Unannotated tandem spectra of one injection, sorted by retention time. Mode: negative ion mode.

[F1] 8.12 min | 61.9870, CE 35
large at m/z 61.9871.
medium at m/z 61.9951.

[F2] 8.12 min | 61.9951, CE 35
large at m/z 61.9871.
medium at m/z 61.9951.

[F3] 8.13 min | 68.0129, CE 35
large at m/z 50.0024,68.0130.
small at m/z 51.7077,53.2295,61.5727,65.9972.

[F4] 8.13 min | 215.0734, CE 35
large at m/z 215.0735.
medium at m/z 65.9570,66.9648,143.9999,147.0998,149.1155.
small at m/z 93.0527,142.9963,144.0077,148.9610.

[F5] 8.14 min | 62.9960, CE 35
large at m/z 62.9961.
small at m/z 60.9919.

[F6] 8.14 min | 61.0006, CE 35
large at m/z 60.9918.

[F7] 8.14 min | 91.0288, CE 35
large at m/z 91.0289.
medium at m/z 50.0024,64.0180,74.9895.
small at m/z 59.0127,59.9660,65.0133,75.9610.

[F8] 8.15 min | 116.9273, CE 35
large at m/z 116.9274.
medium at m/z 99.9245.
small at m/z 71.0490,73.0283,90.0085.

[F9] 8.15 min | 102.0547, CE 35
large at m/z 73.0283,102.0548.
medium at m/z 61.9871,74.9926,75.9933.

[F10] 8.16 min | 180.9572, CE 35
large at m/z 74.9925,140.9646.
medium at m/z 158.9753,168.9481.
small at m/z 75.9933,78.9578,80.9155,178.9329,180.9567.

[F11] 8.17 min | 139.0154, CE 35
large at m/z 76.9786,109.0048,139.0155.
medium at m/z 78.9577,106.9893.

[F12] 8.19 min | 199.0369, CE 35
large at m/z 74.9926,78.9578,124.9998,132.9833,172.9760,199.0371.
medium at m/z 133.9840,152.9949,173.9770.
small at m/z 114.0549.

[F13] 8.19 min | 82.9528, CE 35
large at m/z 82.9529.
medium at m/z 66.9580.

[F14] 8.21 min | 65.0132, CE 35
large at m/z 65.0133.
small at m/z 62.9629.

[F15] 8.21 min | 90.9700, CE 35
large at m/z 90.9701.
medium at m/z 50.0024,74.9895.
small at m/z 59.0126,59.9660,64.0180,65.0133,75.9610,79.0737,79.0886.

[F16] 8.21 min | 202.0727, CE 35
large at m/z 61.9870,102.0545,134.0348,135.9815,162.0537,175.0616,175.9741,202.0729.
medium at m/z 82.0397,188.7785.

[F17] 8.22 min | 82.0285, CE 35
large at m/z 82.0286.
medium at m/z 65.9973,66.0084.
small at m/z 64.0180,66.9580,79.0464.

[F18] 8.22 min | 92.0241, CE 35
large at m/z 65.0133,92.0241.
medium at m/z 50.0024.

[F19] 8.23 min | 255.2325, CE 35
large at m/z 255.2327.

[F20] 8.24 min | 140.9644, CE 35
large at m/z 74.9925.
medium at m/z 63.9612.

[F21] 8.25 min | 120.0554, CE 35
large at m/z 120.0555.
medium at m/z 61.9871.
small at m/z 65.0132,76.1021,79.0289,93.0333,103.9191,105.0320.

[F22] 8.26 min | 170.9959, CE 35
large at m/z 96.9589,170.9960.

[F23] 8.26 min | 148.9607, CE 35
large at m/z 74.9926,148.9608.
medium at m/z 106.0398.
small at m/z 118.1092.

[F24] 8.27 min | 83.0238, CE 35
large at m/z 83.0238.
medium at m/z 66.9580.

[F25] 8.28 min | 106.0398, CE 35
large at m/z 106.0398.
medium at m/z 64.0180,65.0133.
small at m/z 59.9953,79.0289.

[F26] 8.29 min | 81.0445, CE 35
large at m/z 81.0446.
medium at m/z 65.0133.
small at m/z 64.0181,70.9198.

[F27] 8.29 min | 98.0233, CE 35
large at m/z 98.0235.
small at m/z 53.0458,77.9683.

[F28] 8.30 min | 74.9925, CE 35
large at m/z 74.9925.
small at m/z 59.9661.

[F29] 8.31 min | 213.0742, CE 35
large at m/z 213.0779.
medium at m/z 63.9612,64.9690,147.0998,149.1155.
small at m/z 92.0493,93.0527,136.0427,141.0005,142.0040.

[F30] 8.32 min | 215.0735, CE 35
large at m/z 215.0736.
medium at m/z 65.9570,66.9648,147.0998,148.9609,149.1154.
small at m/z 93.0527,138.0385,143.9998,144.0080.

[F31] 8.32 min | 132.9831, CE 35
large at m/z 132.9832.
medium at m/z 65.0133,74.9925,93.0001,106.0399.
small at m/z 64.0181,74.9896,82.0395,91.0288,92.0240.

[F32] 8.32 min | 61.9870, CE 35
large at m/z 61.9871.
medium at m/z 61.9951.

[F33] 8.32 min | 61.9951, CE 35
large at m/z 61.9871.
medium at m/z 61.9951.

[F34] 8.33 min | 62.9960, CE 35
large at m/z 62.9961.
small at m/z 60.9919.

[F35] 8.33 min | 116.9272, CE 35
large at m/z 116.9273.
medium at m/z 99.9246.
small at m/z 71.0490,73.0282,90.0085.

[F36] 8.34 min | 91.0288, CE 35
large at m/z 91.0289.
medium at m/z 50.0024,74.9895.
small at m/z 59.0126,59.9660,64.0054,64.0180,65.0132,75.8857,75.9610.

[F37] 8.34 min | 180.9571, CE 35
large at m/z 74.9925,140.9645.
medium at m/z 158.9753,168.9481.
small at m/z 80.9156,180.9571.

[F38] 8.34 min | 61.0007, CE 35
large at m/z 60.9918.

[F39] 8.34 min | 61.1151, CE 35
large at m/z 60.9919.

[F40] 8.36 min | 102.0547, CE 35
large at m/z 73.0283,102.0548.
medium at m/z 74.9925,75.9933.

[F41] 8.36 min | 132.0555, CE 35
large at m/z 67.0289,91.0289,105.0445,132.0556.
medium at m/z 65.0132,74.9926,77.0132,81.0446,93.0000.
small at m/z 64.0180.

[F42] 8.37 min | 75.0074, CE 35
large at m/z 59.9660.

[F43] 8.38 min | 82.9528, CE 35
large at m/z 82.9529.
medium at m/z 66.9580.

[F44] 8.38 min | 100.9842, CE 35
large at m/z 74.9925.
medium at m/z 55.0322,56.9946,58.0286,60.9919,75.0197.

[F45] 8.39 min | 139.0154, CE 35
large at m/z 76.9786,109.0048,139.0156.
medium at m/z 78.9577,106.9891.
small at m/z 95.9267.

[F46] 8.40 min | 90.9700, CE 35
large at m/z 90.9701.
medium at m/z 50.0024,74.9895.
small at m/z 58.0377,59.0125,59.9661,62.0753,64.0180,65.0133,75.9609.

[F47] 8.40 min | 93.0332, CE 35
large at m/z 93.0333.
medium at m/z 65.0133,73.0103.
small at m/z 65.0384,65.9973,66.0338,69.9073,74.9896.

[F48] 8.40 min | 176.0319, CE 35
large at m/z 108.0445,136.0394.
medium at m/z 78.9176,82.0651,87.0075,92.0493,134.0349,135.9817,136.9390,149.9620.

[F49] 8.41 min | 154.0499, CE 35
large at m/z 69.0333,110.0599.
medium at m/z 53.0020,83.0491,92.0493,154.0500.
small at m/z 94.0287,95.9266,111.0188,136.0394.

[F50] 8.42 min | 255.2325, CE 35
large at m/z 255.2327.
small at m/z 172.9760.

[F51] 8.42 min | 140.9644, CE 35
large at m/z 74.9925.
medium at m/z 63.9612.

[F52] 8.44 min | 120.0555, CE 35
large at m/z 120.0555.
small at m/z 61.9871,65.0133,67.9351,72.9435,79.0289,92.0243,93.0084,103.9189,105.0322.

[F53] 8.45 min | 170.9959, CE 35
large at m/z 96.9588,170.9960.

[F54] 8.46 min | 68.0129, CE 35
large at m/z 50.0024,68.0130.
small at m/z 65.9973.

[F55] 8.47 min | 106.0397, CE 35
large at m/z 106.0398.
medium at m/z 59.9953,64.0180,65.0133.
small at m/z 79.0288.

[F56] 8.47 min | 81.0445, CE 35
large at m/z 81.0446.
medium at m/z 64.0181,65.0133.

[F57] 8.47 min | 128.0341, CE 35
large at m/z 128.0342.
small at m/z 79.9561,82.0286,84.0441,126.1696.

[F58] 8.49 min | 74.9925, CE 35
large at m/z 74.9926.
small at m/z 59.9661.

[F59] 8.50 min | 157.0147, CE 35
large at m/z 74.9925,90.9701,93.0527,157.0152.
medium at m/z 65.0133,79.9800,92.0493,115.0290,130.0399,133.9840.

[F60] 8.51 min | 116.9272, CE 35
large at m/z 116.9273.
medium at m/z 99.9245.
small at m/z 57.0333,71.0489,73.0282,90.0085.

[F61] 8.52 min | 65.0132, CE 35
large at m/z 65.0133.
small at m/z 64.0055,64.9690,64.9786.

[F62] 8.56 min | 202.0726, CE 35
large at m/z 61.9871,65.0133,74.0236,82.0397,106.0399,160.0618,162.0535,175.0615,175.9742,202.0726.

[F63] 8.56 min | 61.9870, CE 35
large at m/z 61.9871.
medium at m/z 61.9951.

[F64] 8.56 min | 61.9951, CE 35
large at m/z 61.9871.
medium at m/z 61.9951.

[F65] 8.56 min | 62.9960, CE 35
large at m/z 62.9961.
small at m/z 60.9919.

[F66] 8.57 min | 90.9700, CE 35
large at m/z 50.0024,90.9701.
medium at m/z 64.0180,74.9895.
small at m/z 59.9660,64.0055,65.0133,66.8835,72.9381,75.9610.

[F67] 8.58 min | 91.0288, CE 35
large at m/z 91.0289.
medium at m/z 50.0024,74.9895.
small at m/z 59.0126,59.9660,64.0056,64.0180,65.0133,75.9610,79.0370.

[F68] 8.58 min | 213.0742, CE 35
large at m/z 213.0779.
medium at m/z 63.9612,64.9690,147.0998,149.1154.
small at m/z 92.0493,93.0526,136.0427,141.0004,142.0041.

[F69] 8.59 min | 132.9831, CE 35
large at m/z 132.9832.
medium at m/z 74.9925,93.0000.
small at m/z 65.0133,67.0287,68.0324,74.9895,91.0288,92.0321,106.0398.

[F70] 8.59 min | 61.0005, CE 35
large at m/z 60.9919.

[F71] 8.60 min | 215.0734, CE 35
large at m/z 215.0735.
medium at m/z 65.9570,66.9648,147.0998,149.1154.
small at m/z 93.0526,142.9963,143.9996,144.0079,148.9609.

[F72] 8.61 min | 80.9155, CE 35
large at m/z 80.9156.
small at m/z 65.0133.

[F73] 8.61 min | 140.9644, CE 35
large at m/z 74.9925.
medium at m/z 63.9611.

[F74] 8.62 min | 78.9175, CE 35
large at m/z 78.9176.
small at m/z 78.9656.

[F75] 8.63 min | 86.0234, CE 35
large at m/z 86.0235.
medium at m/z 69.0449,71.9676.

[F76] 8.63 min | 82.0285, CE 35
large at m/z 82.0286.
medium at m/z 64.0181,65.9972,66.0085.
small at m/z 66.9580,75.9188.

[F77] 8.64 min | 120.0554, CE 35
large at m/z 120.0555.
medium at m/z 61.9871,79.0289.
small at m/z 65.0132,65.9973,93.0081,97.0499,99.0027,105.0319.

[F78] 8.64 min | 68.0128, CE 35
large at m/z 50.0024,68.0129.
small at m/z 65.9973.

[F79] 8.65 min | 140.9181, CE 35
large at m/z 74.9926.
medium at m/z 63.9612.
small at m/z 78.9176.

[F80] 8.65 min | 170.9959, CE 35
large at m/z 96.9589,170.9961.
medium at m/z 65.0133,144.0557.
small at m/z 89.0133,105.0446,130.0401.

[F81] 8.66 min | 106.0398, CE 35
large at m/z 106.0398.
medium at m/z 64.0180,65.0132.
small at m/z 59.9953,64.0599,77.0496.

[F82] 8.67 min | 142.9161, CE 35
large at m/z 76.9901,80.9156,99.9247.
medium at m/z 74.9927.

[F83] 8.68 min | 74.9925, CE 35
large at m/z 74.9925.
small at m/z 59.9660.

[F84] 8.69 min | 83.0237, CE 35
large at m/z 83.0238.
medium at m/z 66.9580.
small at m/z 63.8913,76.9258.

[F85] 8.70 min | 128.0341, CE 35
large at m/z 128.0342.
small at m/z 61.9288,79.9562,82.0285,85.0424,86.0237.

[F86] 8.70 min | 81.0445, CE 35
large at m/z 80.9155.
small at m/z 80.9639,81.0445.

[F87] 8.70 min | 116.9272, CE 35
large at m/z 116.9274.
medium at m/z 90.0084,99.9246.
small at m/z 57.0334,59.0127,71.0490,73.0282.

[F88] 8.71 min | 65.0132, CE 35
large at m/z 65.0133.
small at m/z 63.9613,64.0055,64.9691,64.9786.

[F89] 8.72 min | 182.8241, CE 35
large at m/z 78.9176,80.9156,182.8241.

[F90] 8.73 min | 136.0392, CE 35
large at m/z 78.9177.
medium at m/z 63.9612,65.0134,67.0290,93.0447,94.0400,96.0316,109.0395,118.0399,136.0393.

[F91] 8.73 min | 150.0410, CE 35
large at m/z 133.0145,150.0411.
medium at m/z 107.0351,108.0191,126.0298.
small at m/z 66.0085,67.0289,108.0555.

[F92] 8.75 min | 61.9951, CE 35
large at m/z 61.9871.
medium at m/z 61.9951.

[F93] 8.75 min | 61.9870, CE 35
large at m/z 61.9871.
medium at m/z 61.9951.

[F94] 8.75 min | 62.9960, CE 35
large at m/z 62.9961.

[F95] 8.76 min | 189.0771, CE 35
large at m/z 99.0074,129.0182,148.9608,189.0770.
medium at m/z 106.0398,145.0605,147.0667,148.0506,171.0658,174.0161.

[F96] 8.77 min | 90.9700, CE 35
large at m/z 90.9701.
medium at m/z 50.0024,64.0180,74.9895.
small at m/z 59.9661,65.0132,75.9609,83.9226.

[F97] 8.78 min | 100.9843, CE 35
large at m/z 56.9946,58.0286,74.9925.
medium at m/z 55.8913,79.0788,79.1014.

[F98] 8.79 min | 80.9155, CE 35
large at m/z 80.9156.

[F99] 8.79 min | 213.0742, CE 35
large at m/z 213.0779.
medium at m/z 63.9612,64.9690,142.0041,147.0998,149.1154.
small at m/z 92.0493,93.0527,136.0426,141.0004.

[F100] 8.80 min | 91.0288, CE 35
large at m/z 91.0289.
medium at m/z 50.0024,74.9895.
small at m/z 57.0276,59.9660,64.0056,64.0180,65.0134,75.9609,76.0296.

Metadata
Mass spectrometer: Q Exactive
Time: 96 hours
Setting: Puget Sound seawater, 8 m depth, summer
Material: marine particulate matter on filter
Method: HILIC negative mode DDA
Latitude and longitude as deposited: 48.15 N, 123.01 W
Dose: 90 nM
Treatment: 13C7,15N-labelled homarine
Data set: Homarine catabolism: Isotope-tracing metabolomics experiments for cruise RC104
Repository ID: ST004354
